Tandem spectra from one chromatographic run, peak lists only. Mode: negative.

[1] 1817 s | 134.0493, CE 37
52.748 (4) 69.168 (4) 72.267 (5) 72.270 (6) 72.757 (4) 92.026 (7) 107.036 (34) 109.728 (3) 134.047 (100)

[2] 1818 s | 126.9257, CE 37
126.905 (100) 127.049 (1)

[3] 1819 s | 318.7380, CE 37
72.094 (2) 89.989 (1) 105.065 (1) 126.905 (23) 184.776 (1) 215.997 (1) 221.007 (1) 235.242 (1) 267.005 (1) 318.739 (100)

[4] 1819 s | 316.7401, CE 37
112.986 (4) 126.905 (20) 174.210 (1) 316.740 (100)

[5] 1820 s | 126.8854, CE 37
126.905 (100)

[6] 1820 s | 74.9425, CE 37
72.993 (100)

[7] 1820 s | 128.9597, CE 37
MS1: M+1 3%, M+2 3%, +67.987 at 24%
72.594 (100) 78.952 (55) 86.186 (59) 108.673 (67)

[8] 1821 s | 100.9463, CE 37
70.968 (4) 84.951 (4) 100.946 (100)

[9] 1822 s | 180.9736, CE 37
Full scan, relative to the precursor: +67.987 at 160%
58.054 (22) 59.018 (22) 65.053 (23) 101.022 (26) 112.986 (100)

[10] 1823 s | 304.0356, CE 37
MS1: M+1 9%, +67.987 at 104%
54.352 (43) 59.924 (56) 67.533 (53) 72.396 (100) 74.237 (54) 76.136 (45) 90.272 (48) 133.498 (49) 164.110 (51) 278.388 (68)

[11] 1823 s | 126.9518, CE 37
126.905 (100)

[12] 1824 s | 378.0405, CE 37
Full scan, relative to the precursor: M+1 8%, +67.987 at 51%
70.995 (100) 102.056 (20) 112.986 (23) 188.084 (13) 275.769 (13) 296.281 (17) 334.109 (16)

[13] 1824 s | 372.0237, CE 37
126.905 (100) 260.046 (1)

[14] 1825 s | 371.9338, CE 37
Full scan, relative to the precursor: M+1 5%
126.905 (100) 174.957 (2) 182.225 (1) 260.046 (2)

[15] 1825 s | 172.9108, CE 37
53.893 (5) 75.009 (100) 77.964 (5) 81.017 (6) 92.129 (5) 154.948 (44)

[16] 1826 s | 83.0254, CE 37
50.002 (10) 50.611 (9) 52.596 (8) 70.057 (9) 72.543 (15) 83.025 (100)

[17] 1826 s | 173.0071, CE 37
64.071 (4) 71.035 (3) 71.038 (23) 75.009 (100) 154.948 (31)

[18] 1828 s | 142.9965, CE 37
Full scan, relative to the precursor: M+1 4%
52.170 (5) 55.655 (5) 71.881 (11) 75.009 (100) 90.728 (5) 134.527 (5) 138.689 (5)

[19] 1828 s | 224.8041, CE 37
126.905 (100) 224.804 (7)

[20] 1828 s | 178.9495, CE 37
67.484 (18) 69.373 (19) 76.478 (18) 102.526 (19) 107.038 (19) 113.459 (19) 137.090 (18) 150.955 (100) 157.332 (17)

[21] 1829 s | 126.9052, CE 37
71.030 (1) 126.905 (100)

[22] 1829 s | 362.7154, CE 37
78.959 (10) 90.123 (8) 126.905 (58) 362.716 (100)

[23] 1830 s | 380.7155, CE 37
126.905 (100) 380.716 (12)

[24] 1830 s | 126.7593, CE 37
126.905 (100) 127.049 (1)

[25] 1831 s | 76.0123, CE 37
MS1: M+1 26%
50.608 (9) 51.377 (11) 59.314 (11) 68.482 (9) 71.269 (64) 71.273 (10) 76.012 (100)

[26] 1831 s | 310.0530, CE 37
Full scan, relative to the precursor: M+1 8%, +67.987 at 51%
102.056 (100) 137.906 (17) 170.045 (56) 174.078 (64) 184.061 (13) 213.186 (16) 242.063 (16) 260.127 (14)

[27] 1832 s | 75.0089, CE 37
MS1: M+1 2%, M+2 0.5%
72.993 (6) 75.009 (100)

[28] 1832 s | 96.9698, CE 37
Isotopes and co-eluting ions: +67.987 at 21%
78.959 (100) 84.098 (6) 96.970 (8)

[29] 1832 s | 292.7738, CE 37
74.710 (6) 105.614 (5) 126.905 (100) 169.894 (6) 292.775 (34)

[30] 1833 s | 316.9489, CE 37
72.141 (6) 112.986 (17) 126.905 (100)

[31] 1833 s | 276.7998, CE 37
126.905 (100) 276.800 (77)

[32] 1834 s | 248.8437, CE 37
98.949 (100) 112.986 (46) 115.137 (2) 125.073 (2) 126.905 (16) 180.922 (4) 248.845 (18)

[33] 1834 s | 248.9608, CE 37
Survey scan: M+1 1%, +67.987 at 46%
98.949 (100) 112.986 (32) 126.906 (11)

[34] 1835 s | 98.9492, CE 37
82.954 (5) 98.949 (100)

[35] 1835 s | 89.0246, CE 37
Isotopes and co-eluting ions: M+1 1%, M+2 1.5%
50.905 (50) 51.524 (47) 57.852 (51) 66.780 (53) 72.597 (100) 89.025 (97)

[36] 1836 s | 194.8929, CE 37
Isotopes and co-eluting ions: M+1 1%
126.905 (100) 194.893 (4)

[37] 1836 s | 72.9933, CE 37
52.286 (95) 53.674 (88) 57.413 (100) 66.306 (97)

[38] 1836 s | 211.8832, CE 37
50.851 (3) 55.633 (3) 74.711 (4) 83.813 (4) 96.038 (4) 99.653 (4) 100.725 (3) 101.455 (3) 106.450 (3) 126.905 (100) 190.303 (4) 211.884 (4)

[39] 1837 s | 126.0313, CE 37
50.423 (87) 51.422 (96) 61.253 (100) 74.339 (84)

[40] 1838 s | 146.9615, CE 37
61.131 (58) 72.393 (100) 72.397 (82) 82.848 (54) 89.443 (59) 122.928 (61) 137.058 (60)

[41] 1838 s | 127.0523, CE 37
126.905 (100)

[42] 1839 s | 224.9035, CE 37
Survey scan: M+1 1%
126.905 (100) 224.904 (4)

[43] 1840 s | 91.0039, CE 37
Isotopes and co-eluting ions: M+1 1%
62.596 (54) 72.393 (100) 74.399 (63)

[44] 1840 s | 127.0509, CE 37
126.905 (100)

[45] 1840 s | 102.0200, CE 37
54.522 (81) 57.179 (80) 57.793 (90) 75.928 (85) 88.580 (100) 89.741 (93) 99.291 (90)

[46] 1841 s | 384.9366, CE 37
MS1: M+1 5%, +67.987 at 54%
62.015 (10) 67.899 (9) 112.986 (100) 300.317 (12) 318.136 (11)

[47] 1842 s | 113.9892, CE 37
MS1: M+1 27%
97.082 (97) 100.983 (100) 101.064 (93)

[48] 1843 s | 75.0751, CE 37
72.993 (100)

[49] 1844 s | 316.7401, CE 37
72.094 (1) 112.986 (4) 126.905 (21) 316.740 (100)

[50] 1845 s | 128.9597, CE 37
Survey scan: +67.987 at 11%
51.190 (58) 66.187 (63) 72.595 (100) 73.366 (66) 79.668 (59) 89.223 (68) 89.687 (60) 111.493 (60)

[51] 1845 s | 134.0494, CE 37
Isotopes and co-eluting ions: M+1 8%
107.036 (38) 107.871 (4) 115.076 (4) 134.048 (100)

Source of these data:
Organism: Mus musculus
MS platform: Thermo Q Exactive Plus Orbitrap
Run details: material: primary hepatocytes; treatment: 5 mM glutamine resupply after glutamine-free medium; genotype: GLS2 knockout; time: 60 min after glutamine; chromatography: Other; HILICpak VT50 2D column (150 mm x 2.0 mm, 5 µm particle size, Shodex, Japan)
Project: GLS2KO vs WT mouse hepatocytes
